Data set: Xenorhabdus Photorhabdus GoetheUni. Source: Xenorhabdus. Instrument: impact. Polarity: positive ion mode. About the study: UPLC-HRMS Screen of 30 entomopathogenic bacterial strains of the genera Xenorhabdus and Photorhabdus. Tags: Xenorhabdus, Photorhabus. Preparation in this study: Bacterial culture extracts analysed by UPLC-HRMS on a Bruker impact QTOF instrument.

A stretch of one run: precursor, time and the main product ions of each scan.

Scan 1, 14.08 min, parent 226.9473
++++ (above 50% of base peak) | 96.937, 114.947, 159.945
+++ (15-50%) | 97.943, 98.941, 99.941, 102.946, 107.083, 108.959, 110.966, 113.105, 113.937, 114.087, 117.055, 124.942, 132.959, 134.095, 136.106, 137.963, 141.937, 145.017, 164.827, 165.966, 167.976, 182.967, 196.113, 216.056, 225.243

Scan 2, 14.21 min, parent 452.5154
++++ (above 50% of base peak) | 452.518
+++ (15-50%) | 413.266
++ (4-15%) | 301.141, 310.345, 312.360, 414.270, 449.198
+ (below 4%) | 117.071, 129.990, 133.086, 141.110, 171.005, 172.203, 184.207, 184.889, 189.017, 200.860, 229.116, 239.149, 249.915, 251.191, 252.876, 302.143, 312.329, 414.306, 415.273, 449.233, 449.352

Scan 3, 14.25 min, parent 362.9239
++++ (above 50% of base peak) | 158.964
+++ (15-50%) | 184.889, 226.952
++ (4-15%) | 251.128, 360.322, 361.143
+ (below 4%) | 107.070, 107.963, 112.080, 118.973, 119.082, 128.950, 135.025, 138.991, 144.078, 151.094, 160.175, 160.968, 175.151, 181.059, 191.027, 193.161, 207.882, 217.111, 273.157, 313.978, 361.194, 361.327

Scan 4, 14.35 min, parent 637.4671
++++ (above 50% of base peak) | 226.951
+++ (15-50%) | 133.085, 158.964, 177.112
++ (4-15%) | 124.081, 144.078, 155.098, 210.116, 221.138, 227.954, 283.263, 294.940, 311.294, 362.926, 430.914
+ (below 4%) | 97.099, 117.089, 166.088, 188.101, 199.126, 232.127, 243.151, 254.135, 265.163, 309.191, 310.307, 342.347, 637.472

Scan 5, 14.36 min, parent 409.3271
++++ (above 50% of base peak) | 409.330
+++ (15-50%) | 129.988, 133.085, 177.110, 184.890, 195.123, 301.142, 396.418, 406.176, 407.229, 407.355
++ (4-15%) | 95.088, 101.058, 113.089, 123.116, 128.950, 134.092, 135.005, 141.113, 142.115, 156.122, 205.050, 231.187, 232.215, 266.172, 302.179, 343.126, 352.393

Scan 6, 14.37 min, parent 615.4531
++++ (above 50% of base peak) | 133.085, 177.112, 606.941
+++ (15-50%) | 117.089, 144.076, 158.964, 166.089, 188.101, 221.137, 226.952, 232.130, 253.285, 353.217, 607.443, 609.417, 609.925, 615.453
++ (4-15%) | 134.087, 141.164, 146.093, 155.098, 254.140, 276.157, 341.342, 415.255, 480.802, 483.281, 483.782

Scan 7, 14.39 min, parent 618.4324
++++ (above 50% of base peak) | 133.085, 177.112
+++ (15-50%) | 144.076, 158.963, 166.089, 188.103, 210.114, 226.952, 615.578
++ (4-15%) | 106.948, 117.089, 134.087, 155.098, 161.081, 168.107, 169.196, 175.096, 205.110, 221.139, 239.151, 243.940, 249.128, 254.141, 265.964, 345.903, 415.256, 609.423, 616.583

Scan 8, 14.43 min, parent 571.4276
++++ (above 50% of base peak) | 133.085, 226.951
+++ (15-50%) | 158.963, 166.090, 177.113, 188.103, 221.137, 371.227, 562.917, 565.390, 571.427
++ (4-15%) | 113.130, 117.089, 144.075, 155.099, 177.089, 199.126, 216.922, 227.952, 243.151, 253.286, 265.166, 276.156, 362.923, 428.759, 436.777, 563.414, 565.890

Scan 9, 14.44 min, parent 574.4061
++++ (above 50% of base peak) | 133.085, 226.952
+++ (15-50%) | 99.114, 144.076, 158.964, 166.089, 177.112, 188.104, 205.107, 210.117, 216.920, 371.226
++ (4-15%) | 102.067, 117.052, 117.089, 124.079, 128.954, 134.088, 135.002, 135.098, 141.110, 157.083, 200.955, 221.140, 265.962, 304.976, 306.893, 560.500

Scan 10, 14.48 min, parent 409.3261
++++ (above 50% of base peak) | 409.329
+++ (15-50%) | 407.220
++ (4-15%) | 95.083, 97.066, 100.113, 107.965, 133.082, 134.999, 140.071, 145.959, 151.021, 158.963, 163.149, 177.111, 195.123, 197.128, 215.088, 343.193, 405.172, 406.174
+ (below 4%) | 137.134, 151.970, 171.065, 184.890, 190.939, 203.066, 291.889, 407.431

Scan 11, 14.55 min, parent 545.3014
++++ (above 50% of base peak) | 409.328
+++ (15-50%) | 158.965, 410.333
++ (4-15%) | 101.069, 157.083, 541.117, 542.121, 543.122, 543.516
+ (below 4%) | 107.068, 108.983, 135.091, 150.061, 151.098, 162.908, 177.113, 191.104, 203.902, 243.943, 283.269, 284.049, 411.330, 413.325, 541.444, 542.462, 543.359, 543.443, 543.475

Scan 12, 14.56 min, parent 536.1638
++++ (above 50% of base peak) | 281.050, 299.061
+++ (15-50%) | 147.064, 149.044, 282.051, 300.061, 415.036
++ (4-15%) | 129.987, 148.065, 150.045, 167.055, 207.033, 221.084, 223.063, 225.042, 226.951, 239.094, 283.048, 301.058, 326.965, 327.965, 341.017, 344.976, 359.028, 416.037, 417.035, 503.107, 504.105
